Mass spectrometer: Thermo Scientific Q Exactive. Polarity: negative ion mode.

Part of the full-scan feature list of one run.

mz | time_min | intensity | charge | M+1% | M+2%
276.978 | 5.52 | 2.8e5 | 1 | 14 | 44
130.996 | 5.52 | 2.2e5 | - | - | -
136.891 | 5.52 | 1.9e5 | - | - | -
98.967 | 5.52 | 1.0e5 | - | - | -
171.832 | 5.52 | 8.5e4 | - | - | -
337.071 | 5.52 | 5.9e4 | - | - | -
135.895 | 5.52 | 5.8e4 | - | - | -
97.965 | 5.52 | 5.2e4 | - | - | -
246.056 | 5.52 | 4.9e4 | - | - | -
158.126 | 5.52 | 4.6e4 | - | - | -
212.031 | 5.52 | 4.5e4 | - | - | -
330.919 | 5.55 | 4.7e5 | 1 | 20 | 38
173.004 | 5.55 | 3.2e5 | - | - | -
144.035 | 5.55 | 1.2e5 | - | - | -
329.922 | 5.55 | 1.1e5 | - | - | -
125.035 | 5.55 | 4.5e4 | - | - | -
118.001 | 5.57 | 1.2e5 | - | - | -
146.032 | 5.57 | 7.8e4 | - | - | -
116.004 | 5.62 | 1.8e5 | - | - | -
125.946 | 5.67 | 1.2e5 | - | - | -
169.007 | 5.67 | 8.3e4 | - | - | -
174.964 | 5.67 | 5.4e4 | - | - | -
171.004 | 5.75 | 8.6e4 | - | - | -
158.871 | 5.80 | 1.5e5 | - | - | -
160.868 | 5.82 | 6.8e4 | - | - | -
158.126 | 5.82 | 4.2e4 | - | - | -
301.107 | 5.90 | 1.1e5 | 1 | 16 | -
222.010 | 5.90 | 9.3e4 | - | - | -
224.007 | 5.92 | 1.2e5 | - | - | -
248.973 | 5.95 | 6.7e4 | - | - | -
123.949 | 5.97 | 2.4e5 | - | - | -
371.101 | 6.05 | 5.9e4 | - | - | -
226.004 | 6.05 | 5.8e4 | - | - | -
125.946 | 6.07 | 2.4e5 | - | - | -
335.125 | 6.07 | 9.6e4 | 1 | 15 | -
236.033 | 6.12 | 5.2e4 | - | - | -
329.483 | 6.32 | 4.8e5 | - | - | -
158.125 | 6.32 | 4.8e4 | - | - | -
426.988 | 6.42 | 5.2e4 | - | - | -
167.997 | 6.44 | 2.2e5 | - | - | -
173.072 | 6.51 | 1.1e5 | - | - | -
170.051 | 6.51 | 7.8e4 | - | - | -
89.035 | 6.51 | 5.1e4 | - | - | -
659.331 | 6.54 | 4.1e4 | - | - | -
108.045 | 6.56 | 2.2e5 | - | - | -
121.053 | 6.56 | 1.1e5 | - | - | -
345.126 | 6.56 | 5.5e4 | - | - | -
242.078 | 6.56 | 4.5e4 | - | - | -
236.105 | 6.58 | 2.2e5 | - | - | -
120.045 | 6.58 | 5.4e4 | - | - | -
329.477 | 6.58 | 4.8e4 | - | - | -
227.087 | 6.61 | 1.4e5 | - | - | -
203.042 | 6.61 | 9.7e4 | - | - | -
169.064 | 6.61 | 8.8e4 | - | - | -
151.062 | 6.61 | 6.1e4 | - | - | -
167.997 | 6.63 | 2.9e5 | 1 | 8 | -
168.136 | 6.63 | 2.8e5 | - | - | -
207.043 | 6.63 | 1.7e5 | - | - | -
149.997 | 6.63 | 9.5e4 | - | - | -
150.114 | 6.66 | 9.0e4 | - | - | -
360.120 | 6.66 | 7.2e4 | - | - | -
149.998 | 6.66 | 6.9e4 | - | - | -
136.040 | 6.66 | 6.8e4 | - | - | -
428.984 | 6.66 | 5.8e4 | - | - | -
220.147 | 6.66 | 5.3e4 | - | - | -
309.171 | 6.66 | 4.2e4 | - | - | -
117.038 | 6.75 | 6.5e4 | - | - | -
92.034 | 6.78 | 3.7e5 | - | - | -
74.024 | 6.78 | 2.7e5 | - | - | -
89.043 | 6.78 | 1.5e5 | - | - | -
221.154 | 6.78 | 1.5e5 | - | - | -
168.135 | 6.80 | 2.7e5 | - | - | -
219.140 | 6.80 | 1.2e5 | - | - | -
211.036 | 6.80 | 1.1e5 | - | - | -
135.048 | 6.80 | 6.5e4 | - | - | -
182.057 | 6.82 | 8.9e4 | - | - | -
106.041 | 6.82 | 7.1e4 | - | - | -
121.032 | 6.85 | 2.0e5 | - | - | -
218.933 | 6.85 | 1.2e5 | - | - | -
183.041 | 6.85 | 5.5e4 | - | - | -
160.869 | 6.85 | 4.3e4 | - | - | -
213.052 | 6.87 | 1.4e5 | - | - | -
323.011 | 6.89 | 1.1e5 | - | - | -
375.114 | 6.92 | 4.3e4 | - | - | -
223.054 | 6.94 | 4.3e4 | - | - | -
325.008 | 6.94 | 4.2e4 | - | - | -
802.670 | 6.94 | 4.2e4 | - | - | -
220.031 | 6.97 | 3.0e5 | - | - | -
328.169 | 6.97 | 7.0e4 | - | - | -
242.042 | 6.97 | 4.8e4 | - | - | -
218.934 | 6.99 | 1.2e5 | - | - | -
221.041 | 7.01 | 1.4e5 | - | - | -
179.035 | 7.04 | 1.0e5 | - | - | -
165.056 | 7.04 | 8.8e4 | - | - | -
189.036 | 7.04 | 6.0e4 | - | - | -
108.057 | 7.04 | 5.0e4 | - | - | -
274.048 | 7.06 | 1.4e5 | - | - | -
179.094 | 7.06 | 7.6e4 | - | - | -
223.038 | 7.06 | 4.4e4 | - | - | -
309.088 | 7.06 | 4.3e4 | - | - | -
219.141 | 7.09 | 1.0e5 | - | - | -
91.030 | 7.09 | 7.8e4 | - | - | -
135.020 | 7.09 | 7.8e4 | - | - | -
296.617 | 7.09 | 5.1e4 | - | - | -
123.946 | 7.09 | 5.1e4 | - | - | -
225.099 | 7.09 | 4.6e4 | - | - | -
149.024 | 7.11 | 2.4e5 | - | - | -
885.549 | 7.11 | 2.1e5 | 1 | 54 | -
137.083 | 7.11 | 1.7e5 | - | - | -
265.075 | 7.11 | 1.5e5 | - | - | -
391.070 | 7.11 | 1.4e5 | - | - | -
327.181 | 7.11 | 1.1e5 | - | - | -
215.070 | 7.11 | 7.7e4 | - | - | -
243.046 | 7.11 | 7.6e4 | - | - | -
141.029 | 7.11 | 6.0e4 | - | - | -
393.067 | 7.11 | 4.8e4 | - | - | -
212.835 | 7.11 | 4.6e4 | - | - | -
206.082 | 7.14 | 3.2e5 | - | - | -
252.055 | 7.14 | 2.9e5 | - | - | -
172.088 | 7.14 | 1.6e5 | - | - | -
216.078 | 7.14 | 1.4e5 | - | - | -
241.030 | 7.14 | 1.3e5 | - | - | -
311.104 | 7.14 | 9.2e4 | - | - | -
171.103 | 7.14 | 8.6e4 | - | - | -
188.023 | 7.14 | 7.4e4 | - | - | -
219.077 | 7.14 | 5.8e4 | - | - | -
136.863 | 7.16 | 3.6e5 | - | - | -
192.067 | 7.16 | 1.4e5 | - | - | -
147.066 | 7.16 | 1.3e5 | - | - | -
188.035 | 7.16 | 1.3e5 | - | - | -
136.862 | 7.16 | 1.0e5 | - | - | -
254.052 | 7.16 | 8.0e4 | - | - | -
251.115 | 7.16 | 7.7e4 | - | - | -
138.860 | 7.16 | 5.4e4 | - | - | -
219.141 | 7.18 | 6.6e4 | - | - | -
271.041 | 7.18 | 5.0e4 | - | - | -
623.996 | 7.21 | 1.9e5 | - | - | -
224.166 | 7.21 | 1.5e5 | - | - | -
178.051 | 7.21 | 8.0e4 | - | - | -
247.981 | 7.21 | 5.0e4 | - | - | -
621.999 | 7.23 | 1.3e5 | - | - | -
143.028 | 7.23 | 9.8e4 | - | - | -
70.965 | 7.23 | 9.4e4 | - | - | -
782.007 | 7.23 | 6.4e4 | - | - | -
198.934 | 7.23 | 4.3e4 | - | - | -
172.098 | 7.25 | 4.8e5 | - | - | -
326.487 | 7.25 | 2.2e5 | - | - | -
542.494 | 7.25 | 1.2e5 | - | - | -
786.999 | 7.25 | 1.0e5 | - | - | -
594.499 | 7.25 | 9.2e4 | - | - | -
409.092 | 7.25 | 8.2e4 | - | - | -
623.330 | 7.25 | 5.5e4 | - | - | -
233.045 | 7.25 | 5.3e4 | - | - | -
600.489 | 7.25 | 5.3e4 | - | - | -
217.062 | 7.25 | 5.1e4 | - | - | -
840.501 | 7.25 | 5.0e4 | - | - | -
944.510 | 7.25 | 4.6e4 | - | - | -
728.005 | 7.25 | 4.4e4 | - | - | -
390.987 | 7.25 | 4.1e4 | - | - | -
140.922 | 7.28 | 1.2e5 | - | - | -
70.927 | 7.28 | 1.2e5 | - | - | -
142.918 | 7.28 | 1.1e5 | - | - | -
569.994 | 7.28 | 1.1e5 | - | - | -
72.923 | 7.28 | 8.7e4 | - | - | -
764.673 | 7.28 | 7.2e4 | - | - | -
567.997 | 7.28 | 6.9e4 | - | - | -
768.000 | 7.28 | 6.1e4 | - | - | -
927.008 | 7.28 | 5.7e4 | - | - | -
679.661 | 7.28 | 4.8e4 | - | - | -
593.500 | 7.28 | 4.7e4 | - | - | -
515.326 | 7.30 | 1.8e5 | - | - | -
783.006 | 7.30 | 1.7e5 | 1 | 52 | -
544.491 | 7.30 | 1.2e5 | - | - | -
835.010 | 7.30 | 1.1e5 | 3 | 110 | -
87.946 | 7.30 | 8.9e4 | - | - | -
195.888 | 7.30 | 8.7e4 | - | - | -
871.343 | 7.30 | 8.3e4 | - | - | -
193.893 | 7.30 | 6.4e4 | - | - | -
89.942 | 7.30 | 6.0e4 | - | - | -
945.510 | 7.30 | 5.1e4 | - | - | -
112.914 | 7.30 | 4.3e4 | - | - | -
197.884 | 7.30 | 4.1e4 | - | - | -
757.501 | 7.30 | 4.1e4 | - | - | -
302.981 | 7.33 | 3.4e5 | - | - | -
622.998 | 7.33 | 1.4e5 | - | - | -
496.328 | 7.33 | 1.2e5 | - | - | -
624.995 | 7.33 | 1.1e5 | - | - | -
872.674 | 7.33 | 1.1e5 | - | - | -
462.323 | 7.33 | 9.7e4 | - | - | -
606.994 | 7.33 | 8.0e4 | - | - | -
278.477 | 7.33 | 7.5e4 | - | - | -
978.679 | 7.33 | 6.0e4 | - | - | -
804.667 | 7.33 | 5.3e4 | - | - | -
233.950 | 7.33 | 4.4e4 | - | - | -
926.343 | 7.37 | 1.1e5 | - | - | -
599.491 | 7.37 | 1.0e5 | - | - | -
605.662 | 7.37 | 8.2e4 | - | - | -
781.674 | 7.37 | 6.8e4 | - | - | -
656.669 | 7.37 | 5.6e4 | - | - | -
442.659 | 7.37 | 5.6e4 | - | - | -
677.998 | 7.37 | 4.9e4 | 3 | 145 | -
749.000 | 7.37 | 4.9e4 | - | - | -
676.001 | 7.37 | 4.7e4 | - | - | -
146.967 | 7.40 | 3.4e5 | - | - | -
444.656 | 7.40 | 2.3e5 | - | - | -
304.978 | 7.40 | 1.3e5 | - | - | -
493.485 | 7.40 | 1.2e5 | 1 | 37 | -
767.335 | 7.40 | 9.4e4 | - | - | -
190.054 | 7.40 | 9.0e4 | - | - | -
502.319 | 7.40 | 8.4e4 | - | - | -
642.995 | 7.40 | 8.2e4 | - | - | -
486.495 | 7.40 | 7.9e4 | - | - | -
587.328 | 7.40 | 7.7e4 | - | - | -
499.323 | 7.40 | 6.3e4 | - | - | -
555.322 | 7.40 | 5.9e4 | - | - | -
625.324 | 7.40 | 5.1e4 | - | - | -
229.956 | 7.40 | 5.1e4 | - | - | -
644.326 | 7.40 | 4.8e4 | - | - | -
730.002 | 7.42 | 1.4e5 | 1 | 66 | -
176.952 | 7.42 | 1.1e5 | - | - | -
834.011 | 7.42 | 9.3e4 | - | - | -
194.976 | 7.42 | 7.0e4 | - | - | -
927.674 | 7.42 | 5.7e4 | - | - | -
357.062 | 7.42 | 5.4e4 | - | - | -
198.970 | 7.42 | 4.7e4 | - | - | -
890.508 | 7.42 | 4.6e4 | 2 | 118 | -
839.004 | 7.44 | 2.1e5 | - | - | -
553.991 | 7.44 | 1.4e5 | - | - | -
307.974 | 7.44 | 1.4e5 | - | - | -
459.994 | 7.44 | 1.2e5 | - | - | -
570.993 | 7.44 | 1.1e5 | - | - | -
429.651 | 7.44 | 1.1e5 | - | - | -
360.977 | 7.44 | 1.0e5 | - | - | -
164.035 | 7.44 | 9.4e4 | - | - | -
545.489 | 7.44 | 8.5e4 | - | - | -
87.947 | 7.44 | 7.4e4 | - | - | -
195.890 | 7.44 | 7.1e4 | - | - | -
72.923 | 7.44 | 7.0e4 | - | - | -
675.003 | 7.44 | 6.5e4 | - | - | -
232.925 | 7.44 | 6.2e4 | - | - | -
835.509 | 7.44 | 5.9e4 | - | - | -
918.507 | 7.44 | 5.8e4 | - | - | -
222.010 | 7.44 | 4.5e4 | - | - | -
836.341 | 7.44 | 4.2e4 | - | - | -
836.009 | 7.47 | 2.8e5 | - | - | -
258.921 | 7.47 | 1.9e5 | - | - | -
481.323 | 7.47 | 1.5e5 | - | - | -
482.654 | 7.47 | 1.4e5 | - | - | -
479.991 | 7.47 | 1.2e5 | - | - | -
944.011 | 7.47 | 1.2e5 | - | - | -
640.998 | 7.47 | 1.2e5 | - | - | -
838.505 | 7.47 | 1.2e5 | - | - | -
658.000 | 7.47 | 1.1e5 | - | - | -
765.337 | 7.47 | 1.1e5 | - | - | -
660.663 | 7.47 | 1.0e5 | - | - | -
142.919 | 7.47 | 1.0e5 | - | - | -
140.923 | 7.47 | 1.0e5 | - | - | -
70.927 | 7.47 | 1.0e5 | - | - | -
554.656 | 7.47 | 9.7e4 | - | - | -
676.334 | 7.47 | 8.9e4 | - | - | -
872.009 | 7.47 | 8.8e4 | - | - | -
411.317 | 7.47 | 8.8e4 | - | - | -
143.970 | 7.47 | 8.5e4 | - | - | -
349.996 | 7.47 | 8.3e4 | - | - | -
732.665 | 7.47 | 7.5e4 | - | - | -
497.991 | 7.47 | 7.2e4 | - | - | -
540.496 | 7.47 | 6.8e4 | - | - | -
980.678 | 7.47 | 6.5e4 | - | - | -
925.677 | 7.47 | 5.8e4 | - | - | -
534.989 | 7.47 | 5.5e4 | - | - | -
917.508 | 7.47 | 5.5e4 | - | - | -
947.005 | 7.47 | 5.5e4 | - | - | -
979.345 | 7.47 | 5.1e4 | - | - | -
876.004 | 7.47 | 4.7e4 | - | - | -
358.480 | 7.47 | 4.6e4 | - | - | -
929.006 | 7.47 | 4.2e4 | - | - | -
447.319 | 7.49 | 1.4e5 | - | - | -
178.949 | 7.49 | 1.4e5 | - | - | -
641.664 | 7.49 | 1.3e5 | - | - | -
464.320 | 7.49 | 1.0e5 | - | - | -
874.006 | 7.49 | 1.0e5 | - | - | -
386.480 | 7.49 | 1.0e5 | - | - | -
276.932 | 7.49 | 9.8e4 | - | - | -
677.665 | 7.49 | 9.6e4 | - | - | -
834.676 | 7.49 | 8.5e4 | - | - | -
180.946 | 7.49 | 7.8e4 | - | - | -
803.336 | 7.49 | 7.5e4 | - | - | -
728.003 | 7.49 | 6.9e4 | 1 | 60 | -
589.325 | 7.49 | 6.9e4 | - | - | -
943.013 | 7.49 | 6.7e4 | - | - | -
585.997 | 7.49 | 6.5e4 | - | - | -
348.998 | 7.49 | 5.5e4 | - | - | -
257.925 | 7.49 | 5.5e4 | - | - | -
424.991 | 7.49 | 5.5e4 | - | - | -
819.005 | 7.49 | 5.2e4 | - | - | -
463.487 | 7.49 | 5.1e4 | - | - | -
622.665 | 7.49 | 5.1e4 | - | - | -
695.333 | 7.52 | 4.6e5 | 1 | 16 | 53
694.001 | 7.52 | 4.4e5 | 1 | 17 | 93
110.917 | 7.52 | 3.4e5 | - | - | -
445.321 | 7.52 | 2.7e5 | - | - | -
466.983 | 7.52 | 2.6e5 | - | - | -
838.671 | 7.52 | 2.5e5 | - | - | -
434.491 | 7.52 | 2.3e5 | - | - | -
785.002 | 7.52 | 1.7e5 | 1 | 47 | -
783.671 | 7.52 | 1.5e5 | - | - | -
595.497 | 7.52 | 1.5e5 | - | - | -
333.477 | 7.52 | 1.4e5 | - | - | -
730.668 | 7.52 | 1.4e5 | - | - | -
785.668 | 7.52 | 1.3e5 | - | - | -
598.493 | 7.52 | 1.3e5 | - | - | -
676.999 | 7.52 | 1.2e5 | - | - | -
786.333 | 7.52 | 1.2e5 | - | - | -
413.980 | 7.52 | 1.1e5 | - | - | -
802.670 | 7.52 | 1.1e5 | - | - | -
658.665 | 7.52 | 1.1e5 | - | - | -
732.000 | 7.52 | 1.0e5 | - | - | -
196.973 | 7.52 | 9.6e4 | - | - | -
604.996 | 7.52 | 8.8e4 | - | - | -
731.334 | 7.52 | 8.8e4 | - | - | -
483.319 | 7.52 | 7.8e4 | - | - | -
675.668 | 7.52 | 7.7e4 | - | - | -
691.338 | 7.52 | 7.7e4 | - | - | -
500.654 | 7.52 | 7.2e4 | - | - | -
698.661 | 7.52 | 7.0e4 | - | - | -
781.008 | 7.52 | 7.0e4 | - | - | -
129.940 | 7.52 | 6.9e4 | - | - | -
183.999 | 7.52 | 6.5e4 | - | - | -
748.336 | 7.52 | 6.4e4 | - | - | -
273.484 | 7.52 | 6.0e4 | - | - | -
624.662 | 7.52 | 5.9e4 | - | - | -
838.338 | 7.52 | 5.6e4 | - | - | -
392.319 | 7.52 | 5.3e4 | - | - | -
799.342 | 7.52 | 5.2e4 | - | - | -
674.336 | 7.52 | 5.2e4 | - | - | -
620.002 | 7.52 | 4.8e4 | - | - | -
331.978 | 7.52 | 4.7e4 | - | - | -
587.330 | 7.52 | 4.6e4 | - | - | -
165.078 | 7.52 | 4.6e4 | - | - | -
490.489 | 7.54 | 4.5e5 | - | - | -
384.483 | 7.54 | 4.2e5 | - | - | -
488.492 | 7.54 | 4.1e5 | - | - | -
435.489 | 7.54 | 3.9e5 | - | - | -
332.478 | 7.54 | 3.9e5 | - | - | -
838.005 | 7.54 | 3.7e5 | - | - | -
437.486 | 7.54 | 3.7e5 | - | - | -
491.488 | 7.54 | 3.6e5 | - | - | -
496.993 | 7.54 | 3.6e5 | - | - | -
427.654 | 7.54 | 3.2e5 | - | - | -
352.989 | 7.54 | 3.0e5 | - | - | -
693.336 | 7.54 | 2.9e5 | 1 | 19 | -
428.319 | 7.54 | 2.8e5 | - | - | -
385.482 | 7.54 | 2.6e5 | - | - | -
445.987 | 7.54 | 2.5e5 | - | - | -
426.988 | 7.54 | 2.4e5 | - | - | -
551.993 | 7.54 | 2.3e5 | - | - | -
446.653 | 7.54 | 2.3e5 | - | - | -
443.990 | 7.54 | 2.2e5 | - | - | -
836.674 | 7.54 | 2.2e5 | 3 | 114 | -
551.328 | 7.54 | 2.0e5 | - | - | -
840.002 | 7.54 | 2.0e5 | 1 | 37 | 38
487.494 | 7.54 | 2.0e5 | - | - | -
597.494 | 7.54 | 1.9e5 | - | - | -
480.657 | 7.54 | 1.9e5 | - | - | -
513.995 | 7.54 | 1.8e5 | - | - | -
274.483 | 7.54 | 1.8e5 | - | - | -
692.670 | 7.54 | 1.8e5 | 1 | 31 | -
839.337 | 7.54 | 1.7e5 | - | - | -
277.478 | 7.54 | 1.7e5 | - | - | -
596.496 | 7.54 | 1.7e5 | - | - | -
784.337 | 7.54 | 1.7e5 | - | - | -
659.331 | 7.54 | 1.7e5 | - | - | -
543.492 | 7.54 | 1.6e5 | - | - | -
501.653 | 7.54 | 1.6e5 | - | - | -
697.996 | 7.54 | 1.6e5 | - | - | -
359.979 | 7.54 | 1.6e5 | - | - | -
458.995 | 7.54 | 1.5e5 | - | - | -
406.991 | 7.54 | 1.5e5 | - | - | -
409.320 | 7.54 | 1.5e5 | - | - | -
659.997 | 7.54 | 1.5e5 | - | - | -
642.330 | 7.54 | 1.4e5 | - | - | -
550.662 | 7.54 | 1.4e5 | - | - | -
692.004 | 7.54 | 1.3e5 | - | - | -
606.328 | 7.54 | 1.3e5 | - | - | -
439.483 | 7.54 | 1.3e5 | - | - | -
405.992 | 7.54 | 1.3e5 | - | - | -
408.655 | 7.54 | 1.3e5 | - | - | -
873.340 | 7.54 | 1.2e5 | - | - | -
782.340 | 7.54 | 1.2e5 | - | - | -
541.495 | 7.54 | 1.2e5 | - | - | -
461.658 | 7.54 | 1.2e5 | - | - | -
640.332 | 7.54 | 1.2e5 | - | - | -
463.655 | 7.54 | 1.1e5 | - | - | -
425.657 | 7.54 | 1.1e5 | - | - | -
433.492 | 7.54 | 1.1e5 | - | - | -
625.993 | 7.54 | 1.1e5 | 1 | 56 | -
800.673 | 7.54 | 1.0e5 | - | - | -
410.652 | 7.54 | 1.0e5 | - | - | -
462.324 | 7.54 | 1.0e5 | - | - | -
802.005 | 7.54 | 1.0e5 | - | - | -
